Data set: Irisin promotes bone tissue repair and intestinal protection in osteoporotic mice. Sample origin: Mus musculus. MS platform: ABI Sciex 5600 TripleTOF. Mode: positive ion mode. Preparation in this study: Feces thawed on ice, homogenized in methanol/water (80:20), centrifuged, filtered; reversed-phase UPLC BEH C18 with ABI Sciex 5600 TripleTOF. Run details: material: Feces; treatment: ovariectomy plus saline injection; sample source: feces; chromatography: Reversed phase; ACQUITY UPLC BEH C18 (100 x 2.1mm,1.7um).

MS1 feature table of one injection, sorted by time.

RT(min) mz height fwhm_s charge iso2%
3.34 321.1448 2.0e6 14 - -
3.34 128.1071 1.3e6 11 - -
3.35 241.1438 8.8e6 4 1 -
3.35 241.1701 2.4e6 6 - -
3.35 353.2440 9.9e5 5 - -
3.35 299.1972 9.2e5 15 - -
3.36 489.3074 5.1e6 5 1 -
3.36 468.2500 1.7e6 7 - -
3.36 651.3030 1.6e6 9 1 -
3.36 290.2117 1.4e6 9 - -
3.36 241.1303 1.2e6 4 - -
3.36 339.1012 1.0e6 5 - -
3.37 280.1910 1.9e6 4 - -
3.37 192.1748 1.8e6 8 - -
3.37 305.1498 1.5e6 7 - -
3.37 303.1344 1.0e6 15 - -
3.38 415.2230 7.8e6 4 1 -
3.38 109.1015 4.7e6 44 - -
3.38 575.3646 8.9e5 6 - -
3.40 324.2172 8.3e6 5 1 -
3.40 364.2594 2.2e6 4 - -
3.40 335.1857 1.9e6 4 - -
3.40 592.3907 1.7e6 6 1 -
3.40 597.3459 1.5e6 8 1 -
3.40 268.1294 1.1e6 6 - -
3.41 219.1381 3.7e6 5 - -
3.41 217.1073 2.5e6 5 - -
3.41 309.1656 1.4e6 5 - -
3.41 527.3334 1.4e6 6 1 -
3.41 379.2596 1.3e6 7 - -
3.41 235.1331 1.2e6 9 - -
3.41 194.0812 1.2e6 7 - -
3.41 532.2690 1.1e6 11 - -
3.41 225.1487 9.9e5 27 - -
3.41 334.1554 8.9e5 4 - -
3.41 289.1800 8.8e5 15 - -
3.42 337.1762 5.2e6 4 1 -
3.42 247.1542 2.8e6 4 - -
3.42 174.1854 2.5e6 4 - -
3.42 331.1180 1.9e6 7 - -
3.42 317.2114 1.3e6 7 - -
3.42 305.1864 1.3e6 12 - -
3.43 295.0967 9.1e6 4 1 -
3.43 211.1330 8.5e6 5 1 -
3.43 348.1445 4.2e6 5 1 -
3.43 205.5493 2.7e6 7 2 -
3.43 334.2379 2.0e6 9 - -
3.43 641.3721 1.5e6 7 1 -
3.43 165.1275 1.5e6 7 - -
3.43 636.4169 1.4e6 9 - -
3.43 339.1919 1.4e6 7 - -
3.43 467.2157 1.2e6 5 - -
3.43 198.1126 1.1e6 10 - -
3.44 130.0863 4.9e6 5 - -
3.44 359.1970 4.3e6 6 1 -
3.44 243.0879 3.2e6 4 - -
3.44 279.0867 1.2e6 5 - -
3.46 171.1017 4.6e6 6 - -
3.46 469.3106 3.4e6 17 1 -
3.46 125.0962 3.2e6 12 - -
3.46 189.1123 1.7e6 4 - -
3.46 247.1330 1.2e6 14 - -
3.46 396.1720 1.0e6 5 - -
3.46 284.0583 9.3e5 4 - -
3.47 262.2380 7.4e6 4 1 -
3.47 424.2808 2.1e6 12 - -
3.47 329.1022 1.9e6 4 - -
3.47 270.1855 1.4e6 4 - -
3.47 300.1807 1.3e6 6 - -
3.47 155.0597 9.7e5 5 - -
3.48 330.2641 1.8e6 6 - -
3.48 680.4428 1.2e6 9 1 -
3.48 685.3978 1.2e6 9 - -
3.48 536.2972 1.1e6 6 - -
3.49 239.1643 2.1e6 13 - -
3.49 197.1172 1.6e6 10 - -
3.50 233.1537 1.5e6 22 - -
3.50 337.2488 8.7e5 5 - -
3.52 148.0757 1.3e6 9 - -
3.52 245.1386 1.0e6 9 - -
3.52 486.2238 9.8e5 5 - -
3.53 309.2063 9.2e6 16 1 -
3.53 455.3120 4.3e6 6 1 -
3.53 163.1329 3.9e6 13 - -
3.53 219.1542 3.6e6 6 2 -
3.53 327.2169 3.0e6 25 1 -
3.53 353.2477 2.1e6 5 - -
3.53 453.2972 2.0e6 51 1 -
3.53 156.0767 1.7e6 6 - -
3.53 331.2480 1.5e6 10 - -
3.53 413.2074 1.4e6 5 - -
3.53 110.0715 1.4e6 4 - -
3.53 367.2105 1.4e6 14 - -
3.53 306.2639 1.3e6 4 - -
3.53 284.1496 1.0e6 6 - -
3.53 292.1991 9.6e5 19 - -
3.54 243.1704 2.7e6 6 - -
3.54 363.2382 2.2e6 8 - -
3.54 354.2253 1.7e6 9 2 -
3.54 222.1126 1.4e6 17 - -
3.54 457.3279 1.3e6 7 - -
3.54 345.2064 1.2e6 5 - -
3.54 724.4691 1.1e6 9 1 -
3.54 729.4242 1.0e6 6 - -
3.54 238.0931 8.8e5 6 - -
3.54 107.0706 8.8e5 12 - -
3.55 228.1595 9.0e6 6 2 -
3.55 346.2590 4.5e6 5 1 -
3.55 210.1126 3.7e6 25 1 -
3.55 240.1596 2.0e6 6 - -
3.55 190.0862 1.3e6 6 - -
3.55 589.3024 9.9e5 6 - -
3.55 333.1445 9.6e5 7 - -
3.56 406.2955 8.5e6 4 1 -
3.56 415.3170 3.6e6 9 1 -
3.56 265.1435 2.7e6 6 - -
3.56 278.2117 2.0e6 6 - -
3.56 157.1223 1.8e6 6 - -
3.58 466.2917 5.3e6 6 1 -
3.58 292.2271 4.6e6 7 1 -
3.58 435.2858 2.8e6 15 - -
3.58 299.0916 2.8e6 4 - -
3.58 376.2377 1.6e6 6 2 -
3.58 454.2568 1.3e6 7 - -
3.58 363.2645 1.1e6 15 - -
3.58 773.4498 9.1e5 4 - -
3.58 255.1857 9.0e5 8 - -
3.58 768.4948 9.0e5 5 - -
3.58 350.2331 8.7e5 21 - -
3.59 443.2183 4.3e6 4 1 -
3.59 349.2588 3.3e6 16 - -
3.59 221.2012 2.1e6 8 - -
3.59 354.1916 1.3e6 6 - -
3.59 184.0732 1.2e6 8 - -
3.59 301.1186 1.1e6 9 - -
3.59 211.1693 1.0e6 7 - -
3.60 263.1280 3.0e6 6 1 -
3.60 216.1385 3.0e6 5 - -
3.60 316.1658 1.9e6 7 - -
3.60 381.1810 1.4e6 5 - -
3.60 621.2918 1.4e6 9 1 -
3.60 241.1799 1.2e6 10 - -
3.60 317.1497 9.2e5 9 - -
3.61 245.1861 9.0e6 6 1 -
3.61 329.2113 5.2e6 5 1 -
3.61 206.0812 3.0e6 6 - -
3.61 168.1019 2.3e6 6 - -
3.61 347.2221 2.0e6 6 - -
3.61 325.1510 1.1e6 5 - -
3.62 417.3326 5.4e6 4 1 -
3.62 196.0969 4.5e6 6 - -
3.62 398.2523 1.7e6 10 2 -
3.62 455.2760 1.4e6 17 - -
3.62 326.2122 1.3e6 4 - -
3.62 364.2483 8.9e5 6 - -
3.63 303.1341 2.7e6 7 - -
3.63 335.1604 2.0e6 7 - -
3.63 299.1278 1.5e6 4 - -
3.65 206.1904 5.0e6 6 1 -
3.65 227.1279 2.8e6 6 - -
3.65 130.0652 2.7e6 6 - -
3.65 209.1173 2.6e6 7 - -
3.65 306.2429 2.2e6 5 - -
3.65 191.1068 1.8e6 6 - -
3.65 379.2957 1.0e6 9 - -
3.66 182.1177 6.7e6 5 1 -
3.66 254.1540 2.4e6 5 - -
3.66 226.1591 1.0e6 11 - -
3.66 420.2633 9.7e5 8 2 -
3.66 147.0440 8.7e5 9 - -
3.67 336.2535 8.5e6 4 1 -
3.67 350.2538 8.3e6 8 1 42
3.67 321.1810 6.3e6 4 1 7
3.67 432.3323 2.4e6 4 - -
3.67 238.1628 1.9e6 5 - -
3.67 237.1486 1.7e6 20 - -
3.67 183.1016 1.1e6 9 - -
3.67 284.1284 9.4e5 4 - -
3.67 259.0967 9.0e5 4 - -
3.68 298.1805 3.4e6 4 1 -
3.68 347.2429 2.3e6 13 - -
3.68 165.0911 1.7e6 11 - -
3.68 523.3743 1.4e6 4 - -
3.68 137.0961 1.4e6 28 - -
3.68 305.1499 1.2e6 9 - -
3.68 283.1907 1.2e6 6 - -
3.68 442.2778 1.0e6 5 - -
3.68 319.2116 9.4e5 4 - -
3.69 144.0808 5.5e6 6 1 -
3.69 472.2448 5.1e6 6 1 -
3.69 537.3901 4.9e6 4 1 -
3.69 261.1123 1.5e6 6 - -
3.69 418.2807 1.4e6 9 - -
3.69 439.2815 1.4e6 24 - -
3.69 292.2636 1.4e6 4 - -
3.69 432.2963 1.2e6 14 - -
3.69 434.2558 8.9e5 22 - -
3.71 177.0545 7.0e6 7 1 -
3.71 315.1228 2.0e6 6 - -
3.71 218.1905 2.0e6 9 - -
